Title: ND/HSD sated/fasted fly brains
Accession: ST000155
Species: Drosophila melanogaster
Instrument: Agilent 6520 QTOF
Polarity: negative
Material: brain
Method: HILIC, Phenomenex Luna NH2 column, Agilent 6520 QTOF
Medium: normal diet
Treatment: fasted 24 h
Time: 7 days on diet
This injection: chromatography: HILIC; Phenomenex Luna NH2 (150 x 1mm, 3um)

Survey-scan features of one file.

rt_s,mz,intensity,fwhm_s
12,205.158,6.9e2,19
16,312.908,9.2e2,10
19,176.928,1.5e3,34
19,285.049,9.9e2,11
19,129.092,8.7e2,45
19,364.886,7.3e2,20
20,233.044,1.5e3,11
20,398.861,7.3e2,37
21,335.898,1.2e3,6
21,274.879,7.0e2,16
25,249.026,1.3e3,6
25,227.199,9.6e2,28
26,177.040,1.0e3,30
29,285.097,1.4e3,6
29,335.902,1.3e3,10
31,122.968,9.0e2,48
32,114.925,9.0e2,75
35,94.981,7.4e2,14
36,186.972,8.8e2,33
38,285.100,1.8e3,30
40,186.975,8.3e2,10
41,174.953,2.3e3,14
42,288.909,1.8e3,57
47,258.922,2.1e3,9
47,247.048,1.6e3,9
47,150.934,9.9e2,11
48,335.904,1.3e3,10
50,137.935,6.9e2,30
51,253.021,7.4e2,13
52,199.169,9.1e2,38
52,227.200,8.1e2,19
53,247.051,1.6e3,18
56,337.897,1.2e3,77
56,338.896,9.6e2,42
56,120.039,9.5e2,7
57,352.854,8.3e2,14
59,335.900,1.1e3,43
61,254.904,1.2e3,39
61,150.935,7.8e2,12
61,253.019,7.6e2,47
62,209.070,7.7e2,12
62,212.076,6.9e2,16
63,156.948,1.7e3,93
63,192.902,1.1e3,55
63,691.975,9.9e2,53
65,177.041,1.0e3,23
65,285.043,1.0e3,30
66,312.906,1.0e3,51
67,1034.989,9.2e2,52
67,205.159,7.6e2,14
68,258.921,2.4e3,41
68,997.018,1.1e3,26
68,435.084,1.1e3,10
70,150.939,8.0e2,6
72,233.045,2.0e3,54
72,141.018,1.1e3,9
73,134.971,9.2e2,17
74,176.982,1.2e3,31
75,174.955,1.9e3,51
76,122.969,7.5e2,6
76,135.970,7.0e2,68
77,186.973,7.5e2,44
77,253.022,7.3e2,19
78,285.099,1.9e3,61
78,209.068,8.0e2,45
79,287.908,7.0e2,12
82,176.930,7.8e2,5
85,285.046,1.0e3,26
86,171.137,1.1e3,8
87,997.013,1.2e3,35
87,214.912,7.6e2,11
87,253.018,7.3e2,11
89,204.911,7.8e2,30
91,177.042,1.2e3,29
91,254.906,7.4e2,5
92,247.050,1.8e3,29
92,261.060,8.5e2,19
92,490.411,7.2e2,12
93,210.923,2.0e3,4
94,679.553,1.1e3,12
95,121.030,1.1e3,38
95,654.566,7.7e2,5
96,358.876,1.0e3,17
96,406.317,9.7e2,14
97,609.555,1.5e3,9
97,610.549,9.4e2,4
97,638.587,8.6e2,9
97,60.993,6.9e2,9
98,597.520,2.3e3,11
98,681.295,1.7e3,11
98,141.016,1.5e3,28
98,677.537,1.0e3,10
98,371.069,9.7e2,9
99,653.303,1.6e3,12
99,210.917,1.5e3,5
99,524.276,1.3e3,10
99,568.501,1.3e3,12
99,297.047,9.7e2,32
99,582.533,9.4e2,9
99,654.581,8.6e2,9
99,212.072,8.2e2,17
99,540.272,7.7e2,8
99,240.061,7.6e2,42
100,596.334,2.4e3,5
100,313.076,2.2e3,12
100,129.091,9.2e2,20
100,614.535,8.5e2,11
101,165.040,2.3e3,10
101,508.477,2.0e3,7
101,534.486,1.5e3,7
101,549.532,1.1e3,7
101,543.461,1.0e3,10
101,585.342,1.0e3,9
101,473.279,9.0e2,33
101,431.141,9.0e2,12
101,581.523,8.1e2,10
101,622.539,7.0e2,13
102,366.339,2.5e3,9
102,247.047,1.6e3,8
102,507.489,1.3e3,8
102,594.511,1.1e3,10
102,585.507,1.1e3,10
102,396.347,1.0e3,9
102,242.176,1.0e3,7
102,577.564,9.7e2,8
102,314.078,8.4e2,9
102,552.500,7.6e2,6
102,618.515,7.6e2,10
102,580.523,7.2e2,8
103,152.929,2.0e3,7
103,576.492,1.4e3,5
103,546.456,1.3e3,9
103,545.454,1.3e3,9
103,585.513,1.2e3,13
103,193.051,1.1e3,8
103,588.480,1.1e3,8
103,613.543,1.0e3,13
103,616.508,9.7e2,7
103,241.216,8.1e2,24
104,544.452,2.1e3,10
104,316.243,1.6e3,6
104,321.218,1.1e3,14
104,363.227,9.5e2,7
104,403.313,9.1e2,7
104,365.244,8.6e2,8
104,428.342,7.5e2,13
105,334.233,2.0e3,8
105,828.582,1.5e3,5
105,215.138,8.3e2,7
105,691.465,8.0e2,5
105,226.145,7.5e2,6
106,830.603,2.4e3,8
106,804.574,2.2e3,10
106,704.461,2.1e3,11
106,308.224,1.7e3,7
106,802.565,1.5e3,5
106,657.460,1.4e3,6
106,768.549,1.2e3,7
106,669.161,1.1e3,11
106,346.215,1.1e3,9
106,675.477,1.1e3,5
106,770.565,9.2e2,7
106,688.466,9.2e2,7
106,352.246,8.4e2,9
106,689.461,7.4e2,5
106,645.117,7.4e2,10
107,445.195,2.5e3,7
107,370.259,2.2e3,44
107,812.543,2.0e3,12
107,659.476,1.8e3,7
107,762.529,1.4e3,25
107,720.460,9.8e2,6
107,235.181,8.9e2,6
107,364.225,7.0e2,7
108,764.535,2.4e3,6
108,852.539,1.4e3,31
108,693.453,1.2e3,18
109,554.323,2.5e3,6
109,582.345,2.3e3,5
109,578.343,2.2e3,9
109,556.324,1.4e3,6
109,878.557,1.0e3,30
109,780.553,9.5e2,11
109,880.569,8.3e2,35
109,876.544,7.9e2,25
109,433.238,7.0e2,5
110,141.017,1.8e3,9
110,552.329,1.7e3,7
110,193.053,1.5e3,35
110,138.942,1.2e3,5
110,473.285,9.2e2,13
110,669.451,8.1e2,35
110,270.877,7.6e2,9
110,325.021,7.0e2,7
111,698.490,1.8e3,15
111,247.053,1.5e3,8
111,174.956,1.3e3,9
111,721.478,1.2e3,32
111,386.253,9.3e2,14
111,806.573,8.7e2,12
